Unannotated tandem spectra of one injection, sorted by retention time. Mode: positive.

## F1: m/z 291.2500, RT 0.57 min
273.208:1000,
274.181:539,
275.216:380,
151.110:330,
235.241:232,
263.147:152,
258.971:124,
227.270:105,
221.264:101,
229.237:99,
165.055:78,
245.292:77,
179.158:76,
280.921:74,
256.204:62,
247.141:60,
149.133:60,
135.177:59,
248.085:58,
270.992:57,
190.112:56,
222.920:52

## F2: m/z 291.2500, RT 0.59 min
273.198:1000,
275.138:946,
274.162:846,
221.053:395,
259.222:342,
235.007:298,
263.182:252,
151.062:251,
245.279:231,
255.159:188,
231.044:181,
257.295:156,
233.244:153,
232.089:137,
193.204:132,
249.295:131,
209.013:94,
256.204:94,
207.197:93,
133.077:91,
179.139:85,
227.007:83

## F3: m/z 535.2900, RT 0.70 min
172.135:1000,
109.102:654,
155.108:619,
173.119:230,
93.071:68,
135.082:66,
353.943:57,
180.228:54,
437.247:54,
106.979:54,
269.964:53,
321.971:48

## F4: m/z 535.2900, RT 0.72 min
519.185:1000,
503.126:568,
364.060:437,
172.084:413,
518.052:327,
281.012:251,
516.930:182,
348.219:162,
260.074:140,
155.009:119,
526.085:115,
188.105:82,
276.027:80,
491.173:63,
506.251:51,
529.079:45,
451.138:44,
520.450:40,
522.249:40,
433.513:35,
498.978:34,
298.990:33

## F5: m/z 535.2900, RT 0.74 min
519.104:1000,
172.102:525,
364.191:347,
503.182:342,
517.033:266,
348.091:203,
281.074:181,
517.995:167,
154.981:161,
259.948:148,
491.104:144,
276.057:114,
501.369:88,
170.080:84,
492.118:77,
449.967:61,
519.712:54,
330.272:52,
500.429:49,
472.515:48,
135.006:38,
476.102:36

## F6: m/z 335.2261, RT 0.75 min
317.262:1000,
303.116:186,
128.955:95,
275.121:90,
194.118:72,
318.244:66,
149.024:44,
219.875:33,
140.943:31

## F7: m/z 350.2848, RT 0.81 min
332.184:1000,
292.274:1000,
290.246:694,
333.164:491,
305.325:363,
206.071:255,
250.172:178,
306.139:176,
318.758:149,
267.064:148,
256.080:142,
309.358:135,
196.235:131,
262.046:127,
136.956:115,
276.087:106,
264.228:104,
248.965:99,
139.054:87,
290.974:75,
315.299:73,
269.253:72

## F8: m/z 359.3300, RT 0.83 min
314.207:1000,
296.153:347,
341.179:237,
278.141:133,
313.207:121,
287.166:82,
342.231:80,
277.167:53,
283.255:53,
331.349:49,
312.160:43,
186.185:41,
343.298:35,
327.151:34

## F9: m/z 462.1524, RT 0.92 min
445.185:1000,
444.015:381,
399.082:190,
433.221:171,
427.296:122,
388.024:104,
432.068:89,
374.194:81,
383.231:76,
416.702:70,
236.224:66,
431.182:57,
358.411:44,
169.064:43,
418.212:38,
372.198:37,
400.171:37,
388.915:35,
453.811:32,
241.063:32,
402.096:32,
203.959:30

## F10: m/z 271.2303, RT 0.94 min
98.976:1000,
127.095:947,
246.237:943,
183.028:898

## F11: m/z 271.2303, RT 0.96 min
253.209:1000,
239.214:199,
235.183:159,
254.212:104,
211.237:102,
217.263:96,
201.154:89,
197.128:82,
243.236:79,
179.213:74,
199.070:73,
221.269:67,
225.276:66,
198.111:60,
216.134:50,
158.959:47,
114.066:44,
97.126:43,
209.159:38,
157.099:36,
155.115:34,
189.174:30

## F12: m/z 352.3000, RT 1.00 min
335.120:1000,
307.164:888,
334.088:657,
289.175:382,
324.190:262,
306.286:256,
292.997:253,
316.117:238,
344.926:223,
330.124:216,
336.289:202,
252.110:177,
278.184:169,
165.082:165,
271.318:162,
197.036:146,
193.999:145,
282.122:145,
338.171:137,
101.061:132,
280.323:126,
294.217:125

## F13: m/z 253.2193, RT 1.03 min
235.203:1000,
217.213:334,
207.170:246,
141.047:115,
236.160:49,
211.154:38,
175.137:38,
151.130:33,
155.171:31

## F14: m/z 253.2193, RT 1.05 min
235.166:1000,
207.204:201,
217.103:184,
141.149:60,
137.127:49,
175.105:43,
111.107:40

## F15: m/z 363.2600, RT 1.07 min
316.247:1000,
247.036:857,
318.272:563,
99.124:361,
332.131:281,
149.041:247,
265.268:233,
307.008:185,
346.259:117,
335.135:103,
213.158:83,
333.033:75,
232.185:70,
279.033:70,
303.349:69,
347.186:68,
233.096:68,
163.208:67,
321.137:63,
344.714:63,
287.269:56,
319.884:56

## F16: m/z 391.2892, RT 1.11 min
148.953:1000,
279.125:816,
373.067:345,
261.144:129,
166.948:115,
374.041:89,
348.040:64,
369.078:64,
346.204:44,
279.957:43,
268.070:32,
260.194:31

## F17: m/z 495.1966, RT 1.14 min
433.158:1000,
387.197:765,
465.185:661,
331.134:650,
409.121:486,
369.186:479,
377.095:413,
495.195:349,
181.028:112,
313.123:101,
439.132:89,
283.112:60,
179.049:47,
447.175:38

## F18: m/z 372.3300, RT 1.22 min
356.043:1000,
327.159:759,
334.275:728,
355.207:695,
354.069:596,
317.113:269,
316.242:213,
260.240:159,
242.146:144,
309.124:134,
364.338:119,
259.158:109,
257.092:100,
336.204:97,
357.093:85,
330.063:85,
111.124:85,
262.018:75,
340.118:64,
245.308:60,
88.084:55,
228.181:53

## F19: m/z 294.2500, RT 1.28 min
277.219:1000,
259.208:78,
249.224:71,
165.129:40,
276.235:36

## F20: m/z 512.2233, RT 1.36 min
495.246:1000,
494.215:783,
449.339:357,
461.902:329,
467.935:285,
503.516:284,
476.065:264,
493.260:208,
329.175:164,
504.393:164,
427.200:162,
456.335:158,
464.343:153,
419.118:134,
453.159:131,
431.003:129,
435.303:123,
441.987:118,
420.197:117,
414.062:116,
409.182:115,
496.856:111

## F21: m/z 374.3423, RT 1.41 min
329.278:1000,
311.236:367,
357.252:333,
283.100:119,
356.164:99,
279.321:99,
285.297:88,
331.956:87,
293.215:83,
358.099:83,
255.312:72,
353.349:68,
318.017:65,
174.121:46,
332.951:45,
301.261:42,
270.274:37,
325.159:34,
338.392:33,
343.097:32,
354.315:31

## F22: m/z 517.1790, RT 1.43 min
517.178:1000,
455.140:139,
409.179:124,
487.166:45,
456.145:6

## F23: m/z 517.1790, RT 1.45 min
455.187:1000,
487.186:815,
409.164:560,
498.884:365,
488.237:251,
500.056:198,
456.201:164,
410.385:147,
491.937:121,
508.486:120,
454.179:81,
255.260:61,
355.201:55,
422.225:54,
396.360:49,
480.530:47,
355.891:46,
451.921:45,
331.193:39,
373.137:36,
432.216:34,
370.353:33

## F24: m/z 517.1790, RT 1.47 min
455.239:1000,
487.129:676,
409.132:637,
499.016:351,
500.027:287,
488.237:178,
508.659:131,
410.025:104,
472.579:94,
422.082:80,
429.277:73,
456.227:58,
414.672:58,
509.423:56,
485.380:55,
431.992:52,
420.508:51,
401.238:50,
255.147:50,
489.716:45,
461.785:44,
346.122:43

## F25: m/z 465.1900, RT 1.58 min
433.172:1000,
387.220:641,
409.140:281,
259.047:162,
447.380:62,
331.117:41

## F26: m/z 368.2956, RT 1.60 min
198.114:1000,
181.028:449,
142.051:373,
290.178:274,
327.079:256,
350.199:249,
338.270:196,
308.188:82,
318.174:73,
332.225:69,
327.184:58,
348.323:52,
160.816:51

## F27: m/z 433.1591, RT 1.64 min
377.114:1000,
320.974:891,
322.951:476,
415.227:113,
318.974:77,
211.013:68,
347.179:67,
416.285:66,
322.016:55,
378.027:43,
208.907:37

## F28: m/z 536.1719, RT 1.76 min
299.065:1000,
149.046:528,
281.054:388,
344.980:287,
167.057:263,
415.041:173,
359.032:146,
221.087:129,
223.065:94,
109.102:74,
341.023:69,
239.097:66,
326.969:60,
225.044:52,
345.734:39,
283.032:36,
346.974:36,
112.877:35,
155.108:35,
326.237:35,
390.830:31,
189.236:30

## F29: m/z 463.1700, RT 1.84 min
407.162:1000,
445.167:114,
446.247:63

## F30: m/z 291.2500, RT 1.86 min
273.186:1000,
274.173:888,
205.206:388,
203.151:369,
263.299:286,
245.235:198,
255.216:162,
235.063:152,
231.236:150,
256.201:140,
155.114:137,
275.184:136,
189.105:134,
177.177:118,
247.178:96,
281.816:89,
193.182:88,
179.106:83,
246.187:75,
151.108:72,
165.138:70,
249.170:67

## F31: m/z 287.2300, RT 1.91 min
177.069:1000,
160.978:166,
98.985:139,
125.001:128,
224.968:122,
162.975:90,
222.971:85,
97.006:31

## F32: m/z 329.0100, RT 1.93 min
98.985:1000,
174.994:250,
176.991:113,
268.264:33

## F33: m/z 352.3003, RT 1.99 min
294.222:1000,
335.104:452,
334.225:237,
307.172:142,
309.025:113,
222.001:71,
319.259:64,
320.209:62,
307.977:58,
224.141:53,
321.075:52,
296.130:49,
282.190:48,
292.070:47,
280.101:47,
257.128:43,
289.227:42,
336.399:42,
253.231:41,
295.262:41,
317.323:40,
322.340:40

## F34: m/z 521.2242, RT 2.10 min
504.308:1000,
503.220:321,
463.209:290,
448.353:73,
505.366:67,
393.062:51,
451.277:38,
416.163:38,
486.292:33

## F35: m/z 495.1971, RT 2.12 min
433.159:1000,
387.197:697,
465.185:598,
331.134:564,
369.186:474,
409.122:399,
377.095:365,
495.195:319,
181.028:105,
313.123:91,
439.133:85,
283.112:47,
179.049:43

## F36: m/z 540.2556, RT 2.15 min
495.196:1000,
465.185:812,
433.158:500,
387.197:388,
409.121:318,
369.187:190,
331.134:156,
377.095:111,
439.134:82,
313.123:32

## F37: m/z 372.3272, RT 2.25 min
356.173:1000,
327.202:904,
355.215:799,
354.128:658,
295.065:388,
259.173:380,
172.137:342,
317.094:216,
327.818:156,
309.197:153,
260.285:143,
337.167:135,
340.055:124,
336.317:123,
241.123:116,
334.977:109,
299.174:109,
350.158:108,
129.005:91,
348.949:91,
227.179:87,
155.102:81

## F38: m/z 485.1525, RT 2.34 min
455.109:1000,
467.022:568,
468.108:466,
411.247:177,
456.144:146,
397.881:95,
429.382:86,
324.377:80,
427.374:75,
213.147:69,
453.097:67,
391.280:64,
263.205:64,
413.401:62,
441.357:61,
311.126:59,
444.087:58,
449.024:55,
468.806:52,
404.333:51,
430.125:50,
476.718:49

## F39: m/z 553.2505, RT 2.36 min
495.292:1000,
535.266:886,
536.088:270,
509.281:154,
478.169:137,
537.862:119,
508.305:98,
510.105:97,
492.720:93,
544.751:91,
527.134:84,
315.046:83,
485.866:66,
447.044:63,
410.311:56,
534.060:48,
474.074:44,
498.004:40,
385.229:39,
296.223:36,
210.211:35,
237.233:35

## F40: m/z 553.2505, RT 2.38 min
495.260:1000,
535.099:456,
480.888:185,
517.178:147,
509.997:123,
521.326:105,
496.314:98,
404.272:91,
536.243:83,
544.448:67,
480.191:66,
337.271:65,
434.674:65,
498.022:64,
508.940:57,
506.125:56,
489.951:56,
413.138:51,
466.299:50,
493.121:43,
545.482:39,
507.599:38

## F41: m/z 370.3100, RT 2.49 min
352.087:1000,
353.091:889,
355.024:694,
325.044:575,
314.286:564,
307.229:399,
253.200:367,
334.263:342,
327.071:284,
334.966:252,
326.397:240,
293.265:208,
294.343:199,
228.220:181,
281.072:163,
340.747:157,
329.020:152,
197.085:147,
360.983:143,
355.952:137,
207.154:132,
362.305:132

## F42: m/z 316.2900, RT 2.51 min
298.229:1000,
284.091:522,
299.016:137,
256.172:112,
307.137:77,
280.252:72,
275.138:47,
257.174:44

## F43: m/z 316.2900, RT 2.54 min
298.242:1000,
284.149:587,
255.977:179,
280.231:144,
299.211:128,
206.249:98,
281.301:79,
242.163:71,
285.123:67,
306.954:45,
230.997:45,
247.963:45,
299.897:43,
93.083:32,
245.952:31,
307.721:31,
272.852:30

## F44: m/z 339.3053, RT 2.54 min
330.922:1000,
128.955:664,
320.865:601,
218.066:407,
167.202:400,
317.872:398,
148.083:376,
246.010:370

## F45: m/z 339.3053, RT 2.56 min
321.131:1000,
322.201:418,
307.303:342,
276.307:285,
267.226:178,
311.386:145,
296.166:132,
294.305:110,
298.242:89,
269.202:85,
263.144:84,
304.289:78,
291.973:78,
279.205:77,
249.176:75,
299.005:62,
283.036:56,
258.031:55,
199.100:52,
189.095:51,
266.092:46,
221.224:40

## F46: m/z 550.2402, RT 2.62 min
463.199:1000,
532.004:747,
505.564:585,
533.112:526,
449.222:364,
541.933:265,
506.266:259,
508.177:256,
518.241:245,
382.751:192,
487.154:186,
448.202:183,
488.947:156,
481.021:156,
534.616:152,
465.872:143,
479.246:143,
515.666:142,
369.306:130,
360.193:128,
404.183:125,
393.026:112

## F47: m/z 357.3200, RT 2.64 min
312.265:1000,
340.173:149,
339.115:134,
294.307:77,
269.181:55

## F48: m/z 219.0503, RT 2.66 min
141.080:1000,
201.203:590,
161.110:221,
177.882:195,
176.017:91,
177.041:85,
95.115:82,
133.046:77,
204.105:73,
191.243:72,
202.134:69,
153.174:64,
159.173:57,
175.164:51,
165.184:49,
147.098:31

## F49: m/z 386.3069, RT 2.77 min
323.193:1000,
276.254:343,
341.260:305,
368.163:254,
305.255:203,
369.108:186,
292.293:126,
294.268:109,
331.169:87,
255.050:61,
354.179:53,
327.114:49,
377.328:48,
359.082:46,
363.776:44,
350.225:42,
288.130:33,
264.223:33,
314.934:33

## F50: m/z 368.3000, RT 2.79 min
350.181:1000,
351.214:377,
327.223:227,
310.195:193,
309.205:137,
323.022:113,
290.195:112,
336.300:101,
311.118:88,
322.258:87,
197.950:84,
332.250:79,
291.168:65,
295.143:56,
325.231:55,
281.115:51,
166.211:48,
188.016:44,
313.198:44,
211.103:39,
245.126:39,
306.288:37

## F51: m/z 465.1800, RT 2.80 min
409.112:1000,
465.174:900,
408.109:243,
277.015:218,
276.014:161,
275.011:153,
353.048:104,
352.047:85,
147.118:58,
259.011:40,
216.239:31

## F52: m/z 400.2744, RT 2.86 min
382.965:1000,
368.181:738,
382.180:575,
323.046:539,
299.224:521,
337.304:507,
355.256:420,
300.128:412,
267.176:353,
342.321:252,
315.172:248,
356.030:224,
344.339:180,
358.864:159,
310.057:155,
199.062:149,
391.938:112,
351.298:111,
363.998:102,
312.186:100,
199.920:92,
313.213:91

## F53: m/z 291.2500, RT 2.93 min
273.102:1000,
274.123:602,
275.132:159,
229.184:147,
256.119:144,
262.280:113,
245.220:108,
179.021:97,
156.080:77,
169.168:74,
263.205:71,
239.242:62,
204.972:62,
257.253:59,
291.246:57,
247.131:56,
259.233:55,
249.925:54,
249.119:50,
230.086:48,
163.185:47,
160.818:44

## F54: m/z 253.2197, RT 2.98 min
235.147:1000,
207.266:192,
217.128:144,
236.206:51,
175.089:30

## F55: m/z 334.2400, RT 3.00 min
194.163:1000,
316.261:931,
317.260:501,
299.130:199,
318.231:162,
302.053:160,
289.186:126,
325.258:121,
195.138:117,
174.149:107,
305.917:85,
248.847:83,
291.254:78,
296.321:72,
279.062:63,
75.067:55,
275.073:51,
183.977:47,
274.089:39,
307.152:38,
303.168:36,
153.115:34

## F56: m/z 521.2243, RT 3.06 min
504.184:1000,
502.943:336,
505.050:88,
476.372:78,
512.467:61,
477.245:56,
448.673:48,
436.143:41,
461.541:40,
457.197:38,
405.071:31

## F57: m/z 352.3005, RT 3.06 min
322.036:1000,
147.022:583,
117.011:519,
325.135:495,
148.026:463,
176.022:427,
136.929:365,
155.088:295,
296.251:286,
218.077:280,
231.000:279,
120.010:269,
142.838:252

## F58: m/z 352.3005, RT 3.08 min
335.120:1000,
334.261:743,
292.154:323,
294.315:306,
289.166:255,
307.342:237,
240.135:193,
289.813:181,
282.321:174,
149.075:148,
317.313:146,
196.114:140,
305.323:124,
308.129:122,
308.930:111,
316.260:107,
194.163:98,
210.031:86,
322.070:83,
226.080:81,
311.163:80,
324.249:80

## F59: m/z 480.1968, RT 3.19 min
463.188:1000,
451.188:154,
462.452:123,
449.522:34

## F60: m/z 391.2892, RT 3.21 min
279.169:1000,
148.986:738,
373.200:306,
261.101:206,
345.311:187,
167.011:184,
71.086:76,
374.014:63,
347.200:56,
346.207:51,
319.321:51,
305.997:50,
300.944:47,
364.286:40,
293.014:38,
360.124:35,
375.333:33,
328.177:33,
273.321:32,
323.018:31

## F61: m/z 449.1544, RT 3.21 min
393.090:1000,
337.027:430,
449.153:283,
260.995:135,
109.077:48,
154.073:36,
254.997:35

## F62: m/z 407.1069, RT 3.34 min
351.026:1000,
377.079:108,
389.186:77,
390.369:48,
313.191:46,
177.099:40,
375.131:34

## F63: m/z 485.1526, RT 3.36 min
455.282:1000,
467.111:812,
476.182:238,
441.134:217,
456.217:194,
391.341:134,
387.217:131,
468.167:129,
427.147:123,
327.201:110,
440.147:106,
397.251:103,
449.280:83,
423.351:67,
375.985:66,
400.076:65,
254.777:62,
226.247:61,
439.428:57,
465.133:57,
385.121:56,
164.919:55

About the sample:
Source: Mus musculus
Instrument: LTQ Orbitrap Velos
Preparation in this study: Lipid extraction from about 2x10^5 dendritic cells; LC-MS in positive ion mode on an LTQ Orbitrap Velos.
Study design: Lipidomics of mouse dendritic cells infected with wild-type West Nile virus (NY strain), compared with mock-inoculated and untreated cells. Cells were sampled over a time course from 0 to 24 hours with two biological replicates per condition.
Method: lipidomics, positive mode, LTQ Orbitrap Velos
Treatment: West Nile virus wild type (WNV-NY)
Material: dendritic cells
Time: 12 h
Dataset: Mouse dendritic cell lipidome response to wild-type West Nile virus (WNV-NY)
